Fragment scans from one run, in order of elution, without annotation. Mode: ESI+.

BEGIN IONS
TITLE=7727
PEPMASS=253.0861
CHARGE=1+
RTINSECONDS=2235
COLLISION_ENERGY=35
102.966 20
107.064 37
128.995 90
151.098 999
152.087 96
168.994 35
179.030 32
193.109 29
197.230 52
207.018 33
210.966 22
225.054 138
238.090 111
245.062 49
END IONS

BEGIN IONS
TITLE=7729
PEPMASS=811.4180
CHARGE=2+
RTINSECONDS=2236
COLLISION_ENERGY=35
666.072 169
680.075 538
680.981 87
722.379 79
723.117 104
736.595 999
737.474 195
787.829 105
788.596 135
793.146 92
1065.510 76
1164.562 151
1165.585 107
1221.549 73
END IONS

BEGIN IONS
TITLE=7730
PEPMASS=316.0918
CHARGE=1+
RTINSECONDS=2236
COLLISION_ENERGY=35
241.134 218
261.100 287
267.870 318
272.044 220
273.078 999
274.879 208
279.140 213
287.076 292
297.253 350
298.168 804
301.071 243
305.217 233
308.240 824
309.022 316
END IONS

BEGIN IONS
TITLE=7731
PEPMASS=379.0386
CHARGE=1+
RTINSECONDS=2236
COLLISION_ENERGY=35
309.993 315
310.988 999
END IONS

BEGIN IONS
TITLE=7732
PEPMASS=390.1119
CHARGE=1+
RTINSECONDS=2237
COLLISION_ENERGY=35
165.089 231
190.053 144
296.971 173
298.290 164
307.886 999
318.164 105
322.008 280
349.124 221
360.791 115
372.406 519
374.377 194
375.884 148
380.742 143
386.984 205
END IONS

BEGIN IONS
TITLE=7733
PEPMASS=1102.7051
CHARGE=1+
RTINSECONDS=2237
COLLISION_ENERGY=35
339.216 92
485.258 186
486.263 163
607.306 78
647.354 292
648.318 198
665.311 999
666.293 855
892.292 134
893.245 73
1043.374 93
1044.457 237
1083.463 138
1084.692 299
END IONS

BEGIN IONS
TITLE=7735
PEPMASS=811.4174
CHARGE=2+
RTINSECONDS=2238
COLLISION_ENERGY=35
666.082 130
680.058 490
680.998 93
722.631 135
727.739 57
736.587 999
737.493 241
788.027 149
788.971 60
793.697 86
1065.496 68
1164.522 158
1165.575 76
1221.579 64
END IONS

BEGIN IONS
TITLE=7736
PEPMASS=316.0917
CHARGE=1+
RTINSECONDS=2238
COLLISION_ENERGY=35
151.183 203
215.881 303
222.272 170
261.015 999
270.145 160
272.164 140
273.238 568
275.174 216
279.223 585
280.044 410
288.040 327
297.370 410
298.192 894
307.089 140
END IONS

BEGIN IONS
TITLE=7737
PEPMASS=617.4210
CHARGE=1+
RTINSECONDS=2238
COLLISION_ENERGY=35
207.257 31
209.118 31
221.256 107
223.224 26
225.150 50
233.248 39
299.304 32
364.276 30
459.397 35
507.287 31
511.310 27
525.339 999
581.439 51
599.373 252
END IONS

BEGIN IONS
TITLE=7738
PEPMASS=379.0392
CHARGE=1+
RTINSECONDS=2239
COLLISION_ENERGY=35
310.005 340
310.978 999
END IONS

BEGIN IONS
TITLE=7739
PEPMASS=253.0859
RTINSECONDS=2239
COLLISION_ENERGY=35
129.054 59
151.033 999
152.133 63
165.164 52
167.145 34
169.220 35
171.033 33
197.232 99
206.965 33
209.096 38
225.068 162
225.970 42
235.101 106
238.163 142
END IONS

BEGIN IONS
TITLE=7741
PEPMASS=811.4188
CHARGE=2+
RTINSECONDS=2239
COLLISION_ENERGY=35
665.792 107
666.497 142
679.859 339
680.567 481
722.593 168
736.326 795
737.016 999
788.163 273
793.201 99
801.823 87
1065.468 103
1164.556 268
1165.587 137
1221.546 82
END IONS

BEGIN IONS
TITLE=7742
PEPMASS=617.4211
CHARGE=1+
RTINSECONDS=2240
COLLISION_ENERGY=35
197.160 28
207.262 33
209.089 30
221.143 126
223.235 33
225.101 62
299.182 45
364.411 42
459.345 35
507.396 32
511.409 59
525.302 999
581.452 60
599.368 212
END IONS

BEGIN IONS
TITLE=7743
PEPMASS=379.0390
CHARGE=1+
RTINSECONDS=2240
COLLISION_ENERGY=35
310.012 348
310.993 999
END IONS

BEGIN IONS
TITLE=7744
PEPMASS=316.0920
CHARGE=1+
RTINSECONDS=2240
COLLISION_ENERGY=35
133.153 300
135.114 334
173.226 340
261.189 999
273.148 981
278.896 387
287.110 253
288.166 783
288.931 500
297.198 818
298.086 845
300.116 305
301.921 286
307.972 557
END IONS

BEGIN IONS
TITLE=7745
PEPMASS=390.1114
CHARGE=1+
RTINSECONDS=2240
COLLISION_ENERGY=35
164.029 196
165.124 104
263.034 143
298.293 180
299.785 326
308.008 999
322.223 215
334.008 114
344.195 163
348.980 127
362.328 142
371.321 527
372.340 412
374.993 252
END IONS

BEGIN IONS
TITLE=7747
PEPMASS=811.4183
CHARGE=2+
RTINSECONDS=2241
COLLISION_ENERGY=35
665.843 63
666.680 68
680.089 474
681.000 110
722.552 132
736.628 999
737.549 130
788.016 154
793.615 55
801.704 87
1065.476 70
1164.566 156
1165.567 106
1221.574 82
END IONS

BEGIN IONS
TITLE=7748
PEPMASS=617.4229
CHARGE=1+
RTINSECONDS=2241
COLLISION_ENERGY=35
197.169 25
207.181 25
221.124 150
225.020 40
233.210 33
299.293 43
339.271 22
364.306 32
391.308 25
459.333 30
507.435 38
525.357 999
581.324 55
599.400 246
END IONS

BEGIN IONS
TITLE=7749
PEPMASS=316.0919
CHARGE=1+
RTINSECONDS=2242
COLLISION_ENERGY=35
250.276 236
261.066 999
270.102 315
273.182 290
274.945 163
276.027 168
278.896 215
283.298 223
284.746 151
288.011 690
295.315 376
297.311 404
306.021 227
306.721 254
END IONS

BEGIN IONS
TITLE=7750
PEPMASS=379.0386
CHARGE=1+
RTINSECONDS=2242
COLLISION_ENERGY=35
309.985 299
310.971 999
END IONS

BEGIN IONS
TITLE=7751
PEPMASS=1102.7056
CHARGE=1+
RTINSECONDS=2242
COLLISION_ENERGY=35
339.105 127
485.370 199
486.265 179
504.269 93
647.278 235
648.391 276
665.279 854
666.271 999
892.311 118
893.233 93
1043.822 166
1044.607 265
1083.701 175
1084.625 416
END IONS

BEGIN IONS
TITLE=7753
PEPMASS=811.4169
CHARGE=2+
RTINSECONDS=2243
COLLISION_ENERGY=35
666.087 127
680.071 461
681.024 83
722.653 125
727.632 51
736.598 999
737.567 169
788.181 174
793.641 52
802.120 44
1065.474 68
1164.545 158
1165.544 90
1221.587 56
END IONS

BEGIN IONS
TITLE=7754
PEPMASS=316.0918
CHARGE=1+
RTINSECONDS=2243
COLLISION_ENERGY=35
207.011 222
219.144 185
229.242 180
250.977 237
252.114 202
255.011 266
261.044 848
272.297 396
288.083 999
293.162 368
298.302 560
301.365 384
306.941 360
308.042 873
END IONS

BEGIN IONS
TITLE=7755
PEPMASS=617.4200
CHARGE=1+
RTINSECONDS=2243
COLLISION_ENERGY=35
221.178 105
223.197 24
237.259 20
247.205 32
287.300 25
299.163 42
364.331 46
459.304 20
507.415 25
511.384 40
525.329 999
563.383 25
581.508 67
599.382 249
END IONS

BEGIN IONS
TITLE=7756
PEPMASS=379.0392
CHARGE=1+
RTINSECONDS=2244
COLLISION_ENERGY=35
310.033 437
310.953 999
END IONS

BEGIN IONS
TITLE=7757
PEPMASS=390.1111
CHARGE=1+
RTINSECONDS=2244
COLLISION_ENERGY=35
164.193 90
224.144 106
259.315 96
297.870 196
308.007 999
322.088 146
343.334 98
349.207 147
360.835 92
363.388 119
371.277 319
372.301 487
374.936 174
381.103 314
END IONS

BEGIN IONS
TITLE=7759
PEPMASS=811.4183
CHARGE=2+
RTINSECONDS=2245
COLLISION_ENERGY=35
665.855 92
666.598 85
680.065 543
681.038 113
722.610 123
736.584 999
737.473 205
788.138 203
793.583 75
801.710 81
1065.474 88
1164.510 174
1165.529 106
1221.554 73
END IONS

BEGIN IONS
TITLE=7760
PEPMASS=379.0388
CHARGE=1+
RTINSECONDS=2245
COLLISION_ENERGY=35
310.036 342
310.993 999
END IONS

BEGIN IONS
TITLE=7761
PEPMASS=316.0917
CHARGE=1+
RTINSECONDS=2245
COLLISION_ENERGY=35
134.130 172
213.269 145
259.070 159
261.073 999
263.068 161
270.150 140
273.045 322
279.145 219
287.240 313
287.997 484
289.926 185
297.083 508
298.168 969
308.765 193
END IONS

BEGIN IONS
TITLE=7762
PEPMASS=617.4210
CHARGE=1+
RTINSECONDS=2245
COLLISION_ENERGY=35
209.174 24
221.259 115
223.133 32
225.134 43
233.133 38
299.310 41
413.308 24
431.304 31
507.304 39
511.326 37
525.376 999
563.550 37
581.471 62
599.405 237
END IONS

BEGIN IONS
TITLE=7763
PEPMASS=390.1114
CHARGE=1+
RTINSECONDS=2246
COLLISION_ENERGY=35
164.111 101
263.228 134
296.831 93
308.056 999
322.174 151
336.745 85
342.010 132
344.079 213
349.126 127
362.440 115
371.291 294
372.216 290
373.062 133
380.740 368
END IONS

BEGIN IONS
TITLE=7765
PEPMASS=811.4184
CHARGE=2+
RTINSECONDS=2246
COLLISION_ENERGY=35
665.825 55
666.525 68
680.146 519
681.046 97
722.656 120
736.556 999
737.507 162
788.147 170
793.524 65
801.735 72
1065.423 68
1164.563 154
1165.541 88
1222.614 62
END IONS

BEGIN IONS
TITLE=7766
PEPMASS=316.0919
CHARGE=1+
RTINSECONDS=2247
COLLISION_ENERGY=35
106.086 179
123.006 236
208.112 206
231.023 175
260.718 999
268.775 243
270.223 367
273.052 846
279.083 614
283.126 238
286.335 215
297.323 461
298.150 250
306.928 334
END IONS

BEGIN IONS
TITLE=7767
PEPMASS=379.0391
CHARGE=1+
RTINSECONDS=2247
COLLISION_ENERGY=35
309.969 302
310.979 999
END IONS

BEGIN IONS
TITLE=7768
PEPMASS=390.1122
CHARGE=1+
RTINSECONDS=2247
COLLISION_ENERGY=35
251.991 108
304.121 136
307.822 999
322.097 207
332.972 162
333.823 83
346.130 177
349.041 154
358.685 129
367.278 95
367.880 83
372.270 308
374.803 309
376.148 171
END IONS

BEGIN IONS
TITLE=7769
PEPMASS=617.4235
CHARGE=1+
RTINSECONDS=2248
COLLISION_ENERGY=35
197.192 29
221.145 124
225.215 38
233.253 36
235.063 25
299.165 33
364.342 42
459.365 30
507.419 33
511.387 41
525.327 999
581.411 67
598.820 50
599.431 241
END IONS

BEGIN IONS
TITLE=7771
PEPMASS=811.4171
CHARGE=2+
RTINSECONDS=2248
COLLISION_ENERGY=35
665.842 69
666.607 72
680.090 428
681.036 99
722.338 71
723.065 78
736.583 999
737.484 184
788.135 196
793.465 91
801.994 64
1065.551 74
1164.524 158
1165.546 96
END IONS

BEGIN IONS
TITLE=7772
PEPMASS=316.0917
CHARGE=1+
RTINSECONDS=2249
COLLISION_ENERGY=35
105.990 279
191.091 315
252.231 228
258.304 241
261.086 788
270.226 418
272.135 377
273.062 999
274.747 233
279.125 458
284.237 274
292.781 330
298.267 680
300.991 321
END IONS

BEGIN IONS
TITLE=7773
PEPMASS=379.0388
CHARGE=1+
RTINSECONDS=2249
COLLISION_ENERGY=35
310.137 402
311.015 999
END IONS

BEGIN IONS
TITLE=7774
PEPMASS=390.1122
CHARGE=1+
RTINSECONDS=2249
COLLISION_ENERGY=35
165.043 112
220.010 181
298.173 73
307.889 999
322.196 260
346.144 96
358.223 79
359.025 209
371.318 180
372.244 396
375.013 137
375.983 261
379.674 99
380.666 71
END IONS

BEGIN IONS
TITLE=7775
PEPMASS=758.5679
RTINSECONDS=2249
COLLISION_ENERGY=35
281.227 121
412.035 90
441.972 156
442.907 116
444.122 455
496.529 99
502.308 129
516.000 432
517.066 391
518.116 999
586.319 73
592.040 110
645.889 76
740.168 515
END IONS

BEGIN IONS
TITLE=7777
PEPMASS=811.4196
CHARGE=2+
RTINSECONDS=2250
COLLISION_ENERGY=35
665.801 68
666.520 83
680.114 486
681.143 82
722.638 113
736.617 999
737.559 142
787.922 102
788.545 95
793.168 73
1065.450 71
1164.568 153
1165.560 100
1221.538 69
END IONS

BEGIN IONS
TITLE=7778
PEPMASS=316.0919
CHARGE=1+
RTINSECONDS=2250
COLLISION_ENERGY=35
105.886 296
175.151 259
242.163 192
246.232 606
255.141 185
261.025 758
273.219 999
279.075 334
283.215 452
289.281 205
292.705 271
298.336 617
301.011 233
302.005 184
END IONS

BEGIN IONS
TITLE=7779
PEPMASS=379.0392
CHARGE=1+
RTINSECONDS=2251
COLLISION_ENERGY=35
309.996 303
310.973 999
END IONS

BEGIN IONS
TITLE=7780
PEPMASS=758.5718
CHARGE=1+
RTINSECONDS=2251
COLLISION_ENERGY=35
411.178 113
426.975 124
428.069 224
428.991 132
442.209 256
444.010 358
502.218 155
503.192 118
516.002 435
516.950 410
518.160 999
534.717 116
646.155 156
740.159 568
END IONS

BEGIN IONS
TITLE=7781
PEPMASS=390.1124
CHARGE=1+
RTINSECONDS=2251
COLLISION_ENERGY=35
250.841 189
303.216 255
308.086 999
321.936 688
329.146 153
340.308 240
347.305 187
348.985 281
358.817 371
365.099 165
371.391 664
372.297 670
375.050 254
381.155 170
END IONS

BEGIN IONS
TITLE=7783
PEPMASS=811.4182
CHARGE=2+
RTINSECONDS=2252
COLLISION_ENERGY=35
665.758 120
680.095 783
680.961 158
722.581 205
727.897 107
736.366 999
737.064 953
788.100 326
793.597 114
801.696 120
1065.482 134
1164.492 250
1165.603 180
1221.581 97
END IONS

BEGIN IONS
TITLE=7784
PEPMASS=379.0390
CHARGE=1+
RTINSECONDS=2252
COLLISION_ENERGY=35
309.960 313
310.986 999
END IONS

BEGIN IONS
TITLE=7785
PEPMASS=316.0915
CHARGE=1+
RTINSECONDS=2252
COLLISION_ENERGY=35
150.997 275
201.986 219
256.196 199
257.040 217
260.902 999
270.040 228
273.015 496
278.947 336
280.263 406
288.071 534
297.097 540
298.091 777
307.180 331
308.105 207
END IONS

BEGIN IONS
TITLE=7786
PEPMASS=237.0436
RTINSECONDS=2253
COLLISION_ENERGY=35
86.100 999
87.098 613
166.197 118
167.171 16
END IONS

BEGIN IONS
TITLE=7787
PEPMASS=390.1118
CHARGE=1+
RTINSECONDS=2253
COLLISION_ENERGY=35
165.035 133
308.016 999
308.695 107
322.076 327
327.244 110
344.257 122
353.943 101
358.769 440
361.368 125
367.785 137
371.281 315
372.340 325
374.966 252
376.035 147
END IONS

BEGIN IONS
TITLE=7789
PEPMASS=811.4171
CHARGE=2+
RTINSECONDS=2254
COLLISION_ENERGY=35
666.076 134
680.139 535
681.047 81
722.585 136
736.581 999
737.532 192
788.104 191
793.280 78
794.010 52
801.627 71
1065.581 74
1164.573 180
1165.536 109
1221.555 81
END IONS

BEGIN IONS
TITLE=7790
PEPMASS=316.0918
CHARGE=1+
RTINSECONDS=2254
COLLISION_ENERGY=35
134.869 96
177.226 91
187.117 157
217.144 88
256.874 102
261.061 999
271.152 79
272.859 205
275.171 197
289.167 96
297.269 259
298.229 312
301.847 83
308.127 352
END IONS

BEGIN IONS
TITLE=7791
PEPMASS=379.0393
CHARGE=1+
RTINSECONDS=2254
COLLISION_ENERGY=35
310.019 392
310.981 999
END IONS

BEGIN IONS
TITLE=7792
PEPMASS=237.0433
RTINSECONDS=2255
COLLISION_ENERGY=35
86.077 999
151.016 11
166.049 114
167.049 20
END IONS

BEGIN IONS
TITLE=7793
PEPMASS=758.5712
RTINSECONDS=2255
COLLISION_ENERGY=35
427.138 208
428.843 183
442.053 212
443.982 419
496.396 175
502.293 157
515.971 460
516.987 220
518.065 999
613.016 116
646.309 119
709.717 129
712.426 135
740.044 574
END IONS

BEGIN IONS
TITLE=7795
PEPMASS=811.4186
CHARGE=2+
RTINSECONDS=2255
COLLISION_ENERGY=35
666.068 218
680.126 749
681.007 154
722.382 98
723.058 144
736.384 999
737.068 957
787.963 209
788.621 141
793.164 92
1065.514 156
1164.579 254
1165.538 158
1221.597 99
END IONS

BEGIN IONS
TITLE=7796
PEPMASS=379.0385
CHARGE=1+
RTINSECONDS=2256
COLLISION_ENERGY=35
310.153 532
310.999 999
END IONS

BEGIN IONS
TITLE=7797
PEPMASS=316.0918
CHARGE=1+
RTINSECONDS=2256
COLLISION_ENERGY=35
133.146 252
219.241 298
222.125 199
228.769 203
259.163 428
261.102 629
270.119 228
272.061 258
273.283 733
274.113 999
274.855 341
279.144 656
296.017 658
298.303 475
END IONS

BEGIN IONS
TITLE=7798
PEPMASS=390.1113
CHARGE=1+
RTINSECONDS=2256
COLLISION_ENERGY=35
164.089 230
172.145 110
297.675 120
307.978 999
319.215 120
321.972 406
330.370 108
353.035 155
358.826 205
362.142 233
369.105 143
371.251 440
372.304 521
375.424 304
END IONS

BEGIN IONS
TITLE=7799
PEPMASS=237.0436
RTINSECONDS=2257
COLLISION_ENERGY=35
86.083 999
87.090 612
151.097 14
166.201 115
167.073 14
END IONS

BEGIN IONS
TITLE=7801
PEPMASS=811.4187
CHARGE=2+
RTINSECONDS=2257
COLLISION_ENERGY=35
666.547 76
680.084 428
680.994 74
722.424 104
723.193 66
736.599 999
737.577 145
788.098 146
793.310 82
801.762 59
1065.459 65
1164.553 157
1165.577 105
1221.546 62
END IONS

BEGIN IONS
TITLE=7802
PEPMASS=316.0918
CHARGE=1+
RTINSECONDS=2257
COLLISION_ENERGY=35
181.018 312
184.905 241
232.013 255
259.095 364
261.017 966
272.286 356
274.123 349
285.968 386
292.208 446
297.260 927
298.309 999
299.247 324
301.202 237
306.181 252
END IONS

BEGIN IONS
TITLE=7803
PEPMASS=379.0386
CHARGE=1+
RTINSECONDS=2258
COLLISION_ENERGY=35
310.039 380
310.976 999
END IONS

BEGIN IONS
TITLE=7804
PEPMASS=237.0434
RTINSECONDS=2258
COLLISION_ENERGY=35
86.111 999
166.111 132
167.139 15
END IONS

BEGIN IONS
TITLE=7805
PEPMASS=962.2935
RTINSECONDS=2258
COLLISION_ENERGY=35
360.100 176
473.045 178
572.160 224
572.983 42
735.227 126
783.476 46
817.428 388
836.090 116
846.322 293
879.360 999
880.516 47
916.983 611
917.648 95
948.823 47
END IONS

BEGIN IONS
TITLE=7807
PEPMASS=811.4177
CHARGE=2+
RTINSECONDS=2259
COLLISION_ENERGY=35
665.982 110
679.789 272
680.524 319
722.373 68
723.100 80
736.574 999
737.495 204
788.217 172
789.182 52
793.214 93
1065.464 67
1164.528 156
1165.552 111
1221.490 58
END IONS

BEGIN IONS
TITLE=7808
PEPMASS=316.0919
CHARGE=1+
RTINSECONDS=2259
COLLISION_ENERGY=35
121.037 230
133.169 296
163.121 237
232.012 274
256.179 444
260.117 366
261.148 966
271.054 243
272.214 364
275.090 293
279.195 321
288.098 873
298.107 999
307.791 254
END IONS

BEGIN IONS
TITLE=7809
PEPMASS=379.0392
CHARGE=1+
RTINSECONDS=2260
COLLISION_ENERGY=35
309.951 315
310.975 999
END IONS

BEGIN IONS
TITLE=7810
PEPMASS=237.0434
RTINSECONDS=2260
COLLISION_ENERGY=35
86.081 999
87.104 617
151.141 11
166.089 114
167.155 13
END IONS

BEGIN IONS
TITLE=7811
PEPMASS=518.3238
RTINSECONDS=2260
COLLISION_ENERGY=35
184.175 313
295.116 11
500.319 999
502.105 30
502.968 74
END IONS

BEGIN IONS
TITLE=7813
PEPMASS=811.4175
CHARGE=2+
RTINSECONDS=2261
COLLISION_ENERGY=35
665.907 74
666.759 67
680.096 482
681.081 74
722.670 123
736.595 999
737.571 162
788.135 164
793.138 69
801.709 67
1065.415 77
1164.531 152
1165.564 117
1221.580 74
END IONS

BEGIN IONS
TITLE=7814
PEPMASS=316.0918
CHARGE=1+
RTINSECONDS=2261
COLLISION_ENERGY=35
187.057 263
256.133 140
260.796 652
270.047 151
272.985 962
274.112 515
279.079 190
284.130 317
286.187 408
293.236 616
297.952 999
299.135 232
307.203 599
307.984 199
END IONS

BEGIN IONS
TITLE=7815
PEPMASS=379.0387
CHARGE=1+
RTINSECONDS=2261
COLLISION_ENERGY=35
310.043 338
311.006 999
END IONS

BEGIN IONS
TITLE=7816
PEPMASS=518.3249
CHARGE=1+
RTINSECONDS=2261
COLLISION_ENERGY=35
184.073 316
500.291 999
502.173 28
503.009 61
END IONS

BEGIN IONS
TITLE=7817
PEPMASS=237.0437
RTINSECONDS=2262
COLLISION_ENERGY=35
86.104 999
87.087 566
166.168 120
167.188 24
177.217 11
END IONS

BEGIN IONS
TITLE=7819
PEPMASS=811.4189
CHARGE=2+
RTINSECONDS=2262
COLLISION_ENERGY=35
665.777 62
666.594 85
680.087 467
681.018 86
722.323 65
723.096 71
736.610 999
737.561 181
788.152 171
793.618 74
801.733 63
1065.501 66
1164.552 158
1165.512 100
END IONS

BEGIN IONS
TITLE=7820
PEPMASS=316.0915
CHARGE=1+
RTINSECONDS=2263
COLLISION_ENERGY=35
221.780 118
255.118 122
259.211 123
260.198 121
261.078 999
270.135 150
272.309 252
274.294 137
288.077 228
296.192 111
297.318 303
298.126 720
298.766 121
301.370 119
END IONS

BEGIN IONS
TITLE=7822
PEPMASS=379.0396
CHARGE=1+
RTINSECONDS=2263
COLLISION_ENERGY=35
310.061 424
310.967 999
END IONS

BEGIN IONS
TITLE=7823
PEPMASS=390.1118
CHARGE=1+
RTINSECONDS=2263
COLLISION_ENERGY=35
164.122 167
165.034 208
191.154 86
305.079 102
308.033 999
309.250 131
321.872 176
330.165 68
334.141 152
358.750 198
364.093 71
366.802 196
372.307 296
380.361 162
END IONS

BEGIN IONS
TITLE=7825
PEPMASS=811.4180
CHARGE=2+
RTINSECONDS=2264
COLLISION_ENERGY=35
665.794 64
666.532 67
680.073 469
681.001 98
722.333 63
723.146 71
736.578 999
737.587 137
788.081 154
793.531 71
801.774 68
1065.486 78
1164.525 145
1165.538 89
END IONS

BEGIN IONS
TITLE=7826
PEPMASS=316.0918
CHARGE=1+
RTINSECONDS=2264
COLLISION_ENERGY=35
151.147 189
185.101 151
217.191 134
217.819 138
260.873 999
273.097 492
274.902 304
280.236 163
288.210 395
295.241 283
298.294 703
299.284 223
301.012 239
308.255 702
END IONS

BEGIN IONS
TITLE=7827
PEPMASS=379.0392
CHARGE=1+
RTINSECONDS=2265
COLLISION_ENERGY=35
310.012 318
310.985 999
END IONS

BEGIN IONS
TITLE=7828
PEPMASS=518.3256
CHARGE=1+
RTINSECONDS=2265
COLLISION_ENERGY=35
184.148 361
280.091 10
294.899 26
296.085 20
500.365 999
502.090 89
503.020 114
504.144 19
END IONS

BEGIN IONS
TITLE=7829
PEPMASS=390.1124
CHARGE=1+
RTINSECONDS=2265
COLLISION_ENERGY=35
164.029 105
165.082 117
278.828 191
307.950 999
315.077 120
321.919 228
326.294 128
334.898 136
344.140 136
348.968 204
357.874 182
372.140 251
380.761 130
381.402 132
END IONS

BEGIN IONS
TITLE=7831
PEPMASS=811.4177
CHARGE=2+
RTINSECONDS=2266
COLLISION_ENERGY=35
666.078 143
679.808 315
680.551 307
722.587 112
736.564 999
737.584 150
787.850 104
788.590 96
793.223 80
801.830 72
1065.482 80
1164.581 150
1165.570 104
1221.581 58
END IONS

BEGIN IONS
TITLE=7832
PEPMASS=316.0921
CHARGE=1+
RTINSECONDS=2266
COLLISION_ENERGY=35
131.133 137
162.072 121
232.214 126
260.957 677
270.244 167
273.125 440
275.033 548
288.186 660
295.038 156
295.990 238
297.150 999
298.072 773
307.032 205
308.090 178
END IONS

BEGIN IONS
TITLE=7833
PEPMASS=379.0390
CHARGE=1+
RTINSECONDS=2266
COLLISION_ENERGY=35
310.060 387
310.982 999
END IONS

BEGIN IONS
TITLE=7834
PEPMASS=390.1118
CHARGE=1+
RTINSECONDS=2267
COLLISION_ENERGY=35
307.927 999
318.920 147
322.107 285
335.264 144
344.114 208
345.160 150
346.281 283
348.986 135
358.674 163
371.380 299
372.220 297
373.306 174
375.072 416
375.973 171
END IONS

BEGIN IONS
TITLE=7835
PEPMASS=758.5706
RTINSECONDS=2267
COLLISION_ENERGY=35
427.000 229
428.114 174
428.943 177
442.108 381
443.096 132
443.939 269
478.394 67
502.456 152
515.975 559
517.064 405
518.020 999
567.484 82
591.687 69
740.099 595
END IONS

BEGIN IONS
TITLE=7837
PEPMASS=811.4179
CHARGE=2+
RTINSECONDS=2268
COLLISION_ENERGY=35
665.809 96
680.043 481
680.918 105
722.960 85
736.595 999
737.542 220
788.036 139
788.949 61
793.207 74
801.705 60
1065.448 74
1164.520 144
1165.569 83
1221.602 61
END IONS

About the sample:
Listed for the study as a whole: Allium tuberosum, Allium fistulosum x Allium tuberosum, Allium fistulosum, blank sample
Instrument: LTQ-FT (Thermo Fisher Scientific)
Sample: organism: Allium tuberosum; cultivar: Kinumidori; tissue: leaf
Data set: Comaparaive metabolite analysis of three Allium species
